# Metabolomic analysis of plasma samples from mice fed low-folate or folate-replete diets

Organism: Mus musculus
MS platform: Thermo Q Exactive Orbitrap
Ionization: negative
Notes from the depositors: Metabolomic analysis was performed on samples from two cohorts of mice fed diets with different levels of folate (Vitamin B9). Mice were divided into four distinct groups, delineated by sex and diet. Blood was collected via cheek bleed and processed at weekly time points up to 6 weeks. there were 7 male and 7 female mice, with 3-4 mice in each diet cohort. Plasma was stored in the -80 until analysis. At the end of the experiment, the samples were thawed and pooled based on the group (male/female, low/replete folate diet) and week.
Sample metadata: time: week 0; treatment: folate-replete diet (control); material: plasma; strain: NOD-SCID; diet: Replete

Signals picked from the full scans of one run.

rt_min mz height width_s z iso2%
1.83 488.279 5.4e5 18 1 -
1.85 584.359 1.2e7 24 1 7
1.85 582.344 7.2e6 23 1 -
1.85 604.327 5.1e6 21 1 -
1.85 209.119 1.4e6 8 1 -
1.85 518.326 1.2e6 21 1 -
1.85 602.311 1.2e6 20 1 -
1.85 460.259 1.1e6 20 1 -
1.85 265.144 1.0e6 8 1 18
1.85 251.129 1.0e6 17 1 -
1.85 240.161 9.1e5 8 - -
1.85 478.295 8.9e5 21 1 -
1.85 213.150 8.0e5 9 - -
1.85 619.292 6.9e5 14 1 -
1.85 313.239 6.8e5 14 1 -
1.85 251.166 6.4e5 7 - -
1.87 459.252 1.7e6 22 - -
1.87 185.155 1.6e6 10 1 -
1.87 266.140 1.2e6 9 1 -
1.87 525.282 7.8e5 17 1 -
1.87 243.197 5.9e5 11 - -
1.87 152.996 5.7e5 22 - -
1.89 580.328 2.9e7 21 1 -
1.89 557.331 9.2e6 22 - -
1.89 435.253 3.6e6 22 1 -
1.89 253.145 3.0e6 11 1 -
1.89 476.279 2.7e6 17 1 -
1.89 183.139 8.2e5 9 - -
1.89 501.282 5.4e5 17 - -
1.91 409.237 8.8e6 22 1 -
1.91 171.139 8.5e6 11 1 -
1.91 433.237 7.2e6 21 1 -
1.91 452.279 2.7e6 18 1 -
1.91 169.124 1.3e6 8 - -
1.91 187.134 6.3e5 10 - -
1.93 157.124 2.0e7 8 1 -
1.93 165.041 1.4e6 9 - -
1.93 185.119 9.4e5 8 - -
1.93 570.343 7.4e5 21 - -
1.95 270.208 7.8e5 9 1 -
1.95 271.192 5.7e5 9 - -
1.97 556.328 3.4e7 22 - -
1.97 558.334 2.0e6 22 1 -
1.97 349.003 1.8e6 10 1 -
1.97 494.326 1.5e6 23 1 -
1.97 268.065 1.3e6 8 1 -
1.97 554.312 9.8e5 18 1 -
1.97 512.269 8.3e5 14 1 -
1.97 464.278 6.7e5 21 - -
1.98 321.045 1.5e7 9 1 4
1.98 498.290 1.4e6 13 1 5
2.00 229.018 7.6e5 9 - -
2.00 363.019 5.8e5 9 1 -
2.02 143.108 1.5e7 7 1 -
2.02 199.008 4.8e6 9 1 6
2.04 333.008 2.4e6 9 1 4
2.04 155.108 1.5e6 8 2 -
2.04 311.224 1.3e6 8 1 -
2.04 200.130 6.4e5 9 - -
2.04 345.208 6.3e5 15 1 -
2.08 242.177 2.4e7 7 1 1
2.10 305.144 8.7e5 7 - -
2.12 405.266 1.7e6 10 1 -
2.12 391.286 1.1e6 10 1 -
2.12 337.040 7.2e5 12 1 -
2.14 129.092 1.7e7 6 1 -
2.14 514.285 9.7e6 8 1 4
2.14 171.103 2.3e6 6 1 -
2.14 187.007 1.3e6 9 1 -
2.14 186.114 6.3e5 8 - -
2.14 249.150 5.5e5 9 2 -
2.14 159.103 5.3e5 12 - -
2.14 285.208 5.2e5 7 - -
2.16 237.125 5.6e6 7 1 4
2.16 228.161 2.3e6 6 1 -
2.16 303.128 6.7e5 5 - -
2.18 153.020 1.6e7 9 1 1
2.18 407.281 7.8e6 6 1 5
2.18 300.182 5.3e6 6 1 -
2.18 172.098 3.1e6 5 1 -
2.18 265.120 2.5e6 5 1 -
2.18 237.186 1.2e6 5 1 -
2.18 378.242 1.0e6 8 1 -
2.18 377.271 8.2e5 6 1 -
2.18 257.176 6.1e5 6 - -
2.18 135.009 5.4e5 8 - -
2.20 115.077 1.4e7 5 1 -
2.20 129.056 1.2e7 15 1 -
2.20 443.157 2.3e6 5 1 -
2.20 267.124 2.2e6 5 1 -
2.20 309.102 1.9e6 5 1 -
2.20 429.178 1.2e6 7 1 -
2.20 236.093 9.3e5 8 - -
2.20 214.085 7.1e5 6 - -
2.20 214.145 6.9e5 5 - -
2.20 221.075 5.9e5 5 - -
2.23 206.083 4.7e6 13 1 -
2.23 351.159 6.4e5 9 1 -
2.25 295.131 1.6e6 12 1 -
2.31 91.022 1.4e6 53 - -
2.33 239.998 8.6e5 9 1 4
2.35 222.027 7.6e5 32 - -
2.47 172.992 9.1e7 12 1 5
2.47 93.034 9.7e5 9 1 -
2.47 173.991 6.8e5 12 - -
2.51 137.025 8.2e5 12 - -
2.57 91.022 1.5e6 28 1 4
2.61 165.056 7.1e5 20 1 -
2.66 249.023 5.6e5 11 1 -
2.70 192.067 3.6e6 26 1 -
2.70 158.083 8.0e5 19 1 -
2.78 173.987 9.8e5 8 - -
2.80 166.055 2.9e6 43 - -
2.82 98.956 9.1e5 5 - -
2.84 94.981 3.4e6 7 - -
2.84 115.040 2.5e6 17 1 -
2.88 109.030 7.9e5 9 1 -
2.90 188.987 2.9e7 11 1 4
2.90 101.061 1.1e6 25 1 -
2.92 166.055 3.0e6 9 - -
3.00 125.036 8.5e5 13 1 -
3.04 190.055 1.8e6 21 1 4
3.04 178.051 1.5e6 18 1 -
3.04 238.969 1.3e6 10 1 9
3.06 121.030 3.2e6 7 1 -
3.08 217.018 8.0e5 10 1 5
3.12 417.120 7.6e5 24 1 -
3.16 245.094 8.1e5 17 1 -
3.22 117.056 5.7e5 20 1 -
3.30 172.958 6.0e5 79 - -
3.36 204.982 2.7e6 11 1 4
3.40 188.003 6.2e6 11 1 4
3.42 144.067 5.9e5 24 - -
3.46 202.052 2.3e6 14 1 -
3.48 124.992 1.7e6 11 1 4
3.62 165.056 9.9e5 7 1 -
3.64 87.045 8.9e5 22 1 -
3.64 111.020 7.0e5 16 1 -
3.70 165.056 1.2e6 12 1 -
3.74 218.997 6.1e5 12 1 5
3.84 166.055 2.9e6 13 - -
3.90 279.996 2.4e6 11 1 9
3.92 261.044 1.3e6 20 1 -
4.04 204.067 4.7e6 16 1 -
4.06 166.055 3.1e6 15 - -
4.06 79.957 1.0e6 9 - -
4.08 212.003 9.3e7 15 1 5
4.08 446.995 1.8e6 11 1 7
4.11 165.056 1.4e6 8 1 3
4.11 121.030 6.7e5 31 - -
4.11 349.003 5.3e5 21 1 -
4.13 179.035 3.1e6 8 1 -
4.13 91.022 9.7e5 7 - -
4.13 211.992 6.6e5 16 - -
4.13 211.994 6.4e5 15 - -
4.17 222.078 6.9e5 24 1 -
4.25 103.040 1.6e6 18 1 -
4.27 166.055 3.2e6 33 - -
4.31 146.909 7.2e5 7 - -
4.33 87.009 2.3e6 5 - -
4.35 94.981 3.7e6 12 - -
4.39 94.981 3.9e6 10 - -
4.45 87.009 4.1e6 16 1 -
4.57 215.104 6.1e5 29 1 -
4.67 110.976 7.5e5 12 - -
4.69 112.052 1.9e6 16 1 1
4.73 218.104 5.1e6 31 1 -
4.81 222.992 1.6e6 14 1 5
4.85 94.981 3.5e6 7 - -
4.89 218.997 1.7e6 17 1 5
5.01 91.022 1.1e6 57 - -
5.01 338.038 7.1e5 32 - -
5.03 164.072 1.8e7 18 1 -
5.03 166.018 7.1e6 9 - -
5.03 166.055 3.2e6 23 - -
5.03 147.046 8.4e5 12 1 -
5.03 111.020 7.9e5 12 1 -
5.03 408.142 5.2e5 14 1 -
5.07 174.099 6.7e6 19 - -
5.07 173.096 5.4e5 18 - -
5.12 181.051 3.1e6 19 1 -
5.14 245.078 7.0e5 18 1 -
5.22 103.040 3.1e6 6 - -
5.24 196.029 1.0e6 19 1 6
5.28 94.981 4.0e6 40 - -
5.34 269.067 1.1e6 20 1 2
5.34 91.022 1.0e6 28 - -
5.34 91.040 7.2e5 14 1 -
5.36 103.040 4.7e6 19 1 -
5.36 172.958 1.0e6 38 - -
5.40 135.032 8.6e5 18 1 -
5.46 253.120 5.2e5 21 - -
5.50 89.025 6.8e6 4 - -
5.56 137.105 2.5e6 6 - -
5.56 90.028 1.3e6 5 - -
5.56 160.062 6.3e5 20 - -
5.56 139.007 6.3e5 12 - -
5.56 170.997 6.0e5 90 - -
5.58 94.981 4.2e6 82 - -
5.58 201.058 9.8e5 9 1 -
5.58 132.868 5.8e5 20 - -
5.60 166.055 3.7e6 47 1 -
5.64 269.979 1.7e6 18 - -
5.66 89.025 2.0e8 3 - -
5.66 348.954 6.6e5 15 1 -
5.66 287.990 6.3e5 20 - -
5.66 366.964 6.2e5 14 1 -
5.68 270.976 6.8e6 20 - -
5.68 223.799 6.4e5 27 - -
5.68 386.082 5.9e5 14 - -
5.70 89.025 3.0e8 7 - -
5.70 130.088 3.0e7 16 1 1
5.70 137.105 5.2e6 15 - -
5.70 271.975 6.9e5 18 - -
5.71 369.067 9.0e5 13 1 -
5.73 193.072 7.8e6 17 1 2
5.73 291.090 3.3e6 14 1 -
5.73 288.987 3.0e6 18 - -
5.73 115.021 1.5e6 20 - -
5.73 89.003 1.1e6 6 - -
5.75 387.078 2.1e6 15 1 -
5.75 87.009 1.2e6 17 - -
5.75 192.999 9.9e5 21 - -
5.75 290.094 9.6e5 14 - -
5.77 187.042 1.1e8 18 1 -
5.77 89.021 2.9e6 5 - -
5.77 89.046 1.3e6 5 - -
5.81 89.025 4.0e8 8 1 1
5.83 301.057 6.5e5 22 - -
5.85 186.046 2.6e7 18 1 -
5.87 89.027 3.0e6 7 - -
5.87 221.013 2.4e6 12 - -
5.87 103.040 2.4e6 8 - -
5.87 89.003 1.3e6 6 - -
5.87 89.047 1.3e6 10 - -
5.87 189.046 1.2e6 18 - -
5.87 187.047 9.7e5 17 - -
5.87 89.029 6.5e5 9 - -
5.91 166.055 3.7e6 14 - -
5.93 89.025 2.1e8 6 - -
5.93 201.058 7.3e5 14 - -
5.93 196.867 5.5e5 161 - -
5.95 103.040 2.9e6 9 1 -
6.06 269.126 9.0e5 20 - -
6.10 116.072 5.4e5 6 1 -
6.12 152.003 8.1e5 16 1 6
6.12 114.936 5.4e5 72 - -
6.14 130.088 1.7e7 12 - -
6.16 137.105 4.5e6 16 1 1
6.18 89.025 1.4e7 6 - -
6.18 135.032 1.7e6 16 - -
6.20 267.074 8.5e6 18 1 1
6.20 116.072 7.8e5 13 - -
6.26 91.022 1.0e6 14 - -
6.28 196.073 2.1e6 15 1 1
6.28 132.868 7.1e5 14 - -
6.32 148.044 4.3e6 7 - -
6.34 89.025 9.1e6 13 - -
6.34 215.838 6.6e5 12 - -
6.36 154.058 1.8e6 7 - -
6.37 111.020 8.3e5 14 - -
6.39 128.036 1.3e7 16 1 1
6.39 148.044 4.9e6 11 1 6
6.39 155.010 9.3e5 14 1 -
6.39 126.905 8.4e5 12 - -
6.41 139.007 5.7e5 14 - -
6.43 203.083 3.3e7 16 1 -
6.43 139.052 1.2e6 15 1 -
6.43 116.051 9.3e5 16 1 -
6.43 302.001 8.6e5 19 - -
6.43 134.049 6.5e5 16 - -
6.45 89.025 5.7e6 6 - -
6.45 377.049 2.6e6 16 1 6
6.45 429.155 1.6e6 14 1 4
6.45 225.065 1.0e6 26 - -
6.45 414.171 9.4e5 16 1 4
6.45 170.997 6.6e5 131 - -
6.51 132.868 8.4e5 14 - -
6.51 134.865 5.2e5 35 - -
6.65 187.073 1.8e6 14 1 -
6.67 139.007 1.1e6 20 1 5
6.69 144.031 7.1e5 13 1 -
6.79 166.055 3.4e6 26 - -
6.81 146.046 1.0e6 15 1 -
6.83 163.062 6.8e6 8 1 1
6.85 124.992 2.0e7 13 1 5
6.87 94.981 3.6e6 6 - -
6.87 119.035 1.7e6 14 - -
6.91 137.036 3.2e6 15 1 1
6.92 89.025 3.1e6 28 - -
6.92 189.041 1.1e6 14 1 -
6.96 243.063 7.0e6 15 1 1
6.96 153.031 6.8e5 15 1 -
7.00 146.083 5.4e5 14 1 -
7.02 205.833 5.9e5 108 - -
7.02 203.835 5.2e5 108 - -
7.04 232.925 5.2e5 14 - -
7.06 172.958 3.0e6 14 - -
7.06 154.948 1.7e6 13 - -
7.08 166.055 3.6e6 20 - -
7.10 91.022 1.1e6 55 - -
7.12 151.026 7.9e6 5 - -
7.16 259.130 8.3e5 18 1 -
7.18 194.869 5.4e5 158 - -
7.20 151.026 1.8e7 5 - -
7.20 132.868 8.6e5 54 - -
7.20 134.865 5.7e5 30 - -
7.22 116.072 1.7e7 13 1 -
7.22 122.086 1.5e6 11 - -
7.22 123.902 8.2e5 103 - -
7.26 151.026 1.9e7 5 1 -
7.26 129.020 6.6e5 9 1 -
7.26 364.982 6.0e5 15 1 51
7.28 89.025 2.3e6 8 - -
7.28 191.020 6.9e5 17 1 -
7.30 149.046 3.5e6 13 1 1
7.32 89.025 2.3e6 54 - -
7.32 91.022 1.1e6 5 1 -
7.38 152.996 2.5e6 6 1 1
7.38 282.085 5.3e5 14 1 5
7.40 173.057 6.7e5 14 1 -
7.42 319.068 9.4e5 15 1 2
7.44 152.996 2.8e6 8 1 1
7.50 114.056 5.1e6 12 1 -
7.50 120.070 1.5e6 12 - -
7.58 91.022 1.1e6 54 - -
7.60 187.109 1.1e6 13 1 -
7.67 202.049 8.6e5 18 1 -
7.69 383.123 1.5e6 12 1 3
7.71 180.067 1.5e7 14 1 -
7.71 190.094 5.3e6 14 - -
7.71 354.033 2.2e6 14 1 6
7.71 393.151 9.9e5 13 1 -
7.73 364.060 7.7e5 13 1 7
7.73 391.155 6.7e5 14 1 -
7.75 105.019 7.0e5 7 - -
7.77 149.046 7.1e5 19 1 -
7.91 166.055 2.9e6 6 - -
7.93 159.078 7.6e5 13 1 -
7.95 101.025 6.1e5 12 - -
7.99 166.055 2.9e6 6 - -
7.99 173.094 1.5e6 5 - -
8.03 277.087 1.1e6 11 1 5
8.09 135.030 1.8e6 6 - -
8.11 166.055 3.0e6 15 - -
8.13 173.094 6.4e6 12 1 1
8.15 167.021 8.5e5 4 - -
8.15 154.948 7.9e5 12 - -
8.17 172.958 1.6e6 25 - -
8.19 164.039 7.8e5 5 - -
8.23 167.021 9.4e6 5 - -
8.23 175.062 8.4e5 11 1 -
8.25 164.039 1.0e6 6 - -
8.34 335.050 1.2e7 8 1 1
8.34 94.981 4.1e6 7 - -
8.34 189.003 7.5e5 11 1 -
8.36 167.021 3.5e7 13 1 1
8.36 89.025 1.8e6 22 - -
8.36 357.032 5.8e5 8 1 -
8.38 91.022 1.0e6 27 1 -
8.38 169.850 7.4e5 8 - -
8.38 78.919 7.1e5 5 - -
8.38 167.852 5.3e5 8 - -
8.42 222.765 1.1e6 9 - -
8.42 224.763 8.7e5 9 - -
8.42 245.044 6.2e5 12 1 -
8.44 123.902 8.7e5 26 - -
8.44 239.004 5.2e5 19 - -
8.46 80.917 2.6e6 7 - -
8.46 78.919 2.3e6 6 - -
8.46 323.080 6.8e5 11 1 -
8.46 248.946 6.4e5 11 1 -
8.46 246.948 6.1e5 12 - -
8.48 135.030 1.4e7 13 1 1
8.48 279.053 2.3e6 7 1 2
8.48 157.037 1.8e6 8 - -
8.48 260.731 8.6e5 9 - -
8.48 258.733 7.9e5 9 - -
8.48 278.057 5.6e5 7 1 34
8.48 304.681 5.5e5 8 - -
8.48 213.784 5.3e5 8 - -
8.48 262.729 5.2e5 9 - -
8.50 178.816 2.0e6 11 - -
8.50 180.813 9.2e5 11 - -
8.52 134.866 3.7e6 6 - -
8.52 176.818 1.2e6 12 - -
8.52 272.944 1.0e6 14 - -
8.52 270.946 9.6e5 14 - -
8.54 214.784 9.5e5 11 - -
8.54 216.781 9.3e5 11 - -
8.54 332.860 5.9e5 11 1 12
8.56 80.917 3.5e6 12 - -
8.56 78.919 3.1e6 8 - -
8.56 226.997 1.9e6 11 1 31
8.56 254.882 1.3e6 9 - -
8.56 252.885 1.2e6 9 - -
8.56 182.825 7.0e5 11 - -
8.58 157.037 2.1e6 9 1 -
8.58 172.830 1.1e6 22 - -
8.60 258.983 1.8e6 8 1 109
